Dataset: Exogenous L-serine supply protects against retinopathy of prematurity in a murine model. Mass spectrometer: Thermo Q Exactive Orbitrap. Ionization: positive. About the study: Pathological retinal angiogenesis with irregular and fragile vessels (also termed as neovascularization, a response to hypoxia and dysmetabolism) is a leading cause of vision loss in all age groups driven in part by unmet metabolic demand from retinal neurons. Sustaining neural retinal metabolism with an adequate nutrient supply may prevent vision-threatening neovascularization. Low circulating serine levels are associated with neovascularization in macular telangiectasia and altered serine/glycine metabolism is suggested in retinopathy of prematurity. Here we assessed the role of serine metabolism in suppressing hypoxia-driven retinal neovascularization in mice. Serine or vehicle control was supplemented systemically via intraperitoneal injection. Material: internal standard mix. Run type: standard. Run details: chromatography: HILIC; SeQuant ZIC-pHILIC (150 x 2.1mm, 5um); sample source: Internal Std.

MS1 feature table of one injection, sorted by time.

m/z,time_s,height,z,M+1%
415.2102,29,7.5e3,-,-
420.9510,29,6.3e3,-,-
339.2881,29,6.3e3,-,-
309.2260,29,6.2e3,-,-
145.0130,30,3.8e4,-,-
164.1357,30,9.6e3,-,-
114.1134,30,9.2e3,-,-
244.0919,30,6.2e3,-,-
310.1305,32,9.1e3,-,-
74.0857,32,7.6e3,-,-
304.1744,32,6.5e3,-,-
204.0430,33,6.1e3,-,-
279.1006,34,6.8e3,-,-
156.1490,34,6.0e3,-,-
105.9535,36,5.5e4,-,-
200.1273,36,8.0e3,-,-
252.9961,36,7.4e3,-,-
259.1894,36,6.0e3,-,-
114.0697,37,8.5e3,-,-
180.1587,37,6.4e3,-,-
265.0024,38,1.3e4,-,-
251.0458,38,7.4e3,-,-
352.9079,38,7.2e3,-,-
292.0738,38,7.0e3,-,-
98.0967,38,6.7e3,-,-
591.4943,38,6.2e3,-,-
327.0769,38,6.1e3,-,-
235.0599,40,1.8e4,-,-
365.0472,40,1.4e4,-,-
120.0475,40,1.2e4,-,-
638.5702,40,7.7e3,-,-
279.2308,40,7.0e3,-,-
420.3176,40,6.9e3,-,-
250.9868,41,5.8e4,-,-
124.1119,41,7.1e3,-,-
282.0467,41,6.3e3,-,-
150.0545,42,6.7e3,-,-
679.5969,42,6.1e3,-,-
242.2832,43,6.4e3,-,-
82.0656,47,9.5e3,-,-
129.0544,47,7.7e3,-,-
154.0970,49,5.8e4,-,-
116.0818,49,5.6e4,-,-
123.0664,49,5.4e4,-,-
153.0766,49,5.1e4,-,-
103.0504,49,4.8e4,-,-
167.0922,49,4.8e4,-,-
84.0448,49,4.7e4,-,-
99.0668,49,4.7e4,-,-
170.0919,49,4.6e4,-,-
144.0764,49,4.2e4,-,-
151.0974,49,4.1e4,-,-
142.0608,49,4.0e4,-,-
165.0765,49,3.9e4,-,-
131.0812,49,3.9e4,-,-
179.0922,49,3.8e4,-,-
115.0866,49,3.6e4,-,-
149.0817,49,3.1e4,-,-
115.0502,49,3.1e4,-,-
103.0868,49,3.1e4,-,-
139.0611,49,3.1e4,-,-
139.0975,49,3.0e4,-,-
129.0657,49,2.9e4,-,-
142.0971,49,2.9e4,-,-
124.0504,49,2.9e4,-,-
195.0869,49,2.8e4,-,-
127.0613,49,2.6e4,-,-
127.0500,49,2.6e4,-,-
100.0396,49,2.6e4,-,-
197.1026,49,2.5e4,-,-
168.0762,49,2.5e4,-,-
193.1077,49,2.5e4,-,-
163.0972,49,2.4e4,-,-
181.1076,49,2.3e4,-,-
164.0926,49,2.0e4,-,-
126.1024,49,2.0e4,-,-
143.0813,49,2.0e4,-,-
182.0917,49,2.0e4,-,-
145.0967,49,1.8e4,-,-
141.0654,49,1.8e4,-,-
133.0611,49,1.8e4,-,-
135.0662,49,1.7e4,-,-
164.0813,49,1.6e4,-,-
225.0973,49,1.6e4,-,-
175.0972,49,1.6e4,-,-
191.0920,49,1.4e4,-,-
100.0872,49,1.3e4,-,-
154.0606,49,1.3e4,-,-
178.1080,49,1.2e4,-,-
120.0555,49,9.2e3,-,-
136.0502,49,8.9e3,-,-
202.1079,49,8.3e3,-,-
153.0652,49,8.3e3,-,-
230.0490,50,1.1e4,-,-
721.6432,50,9.8e3,-,-
429.0106,50,9.0e3,-,-
103.1231,50,8.7e3,-,-
214.2521,50,6.9e3,-,-
231.0463,51,7.1e3,-,-
292.0737,51,6.3e3,-,-
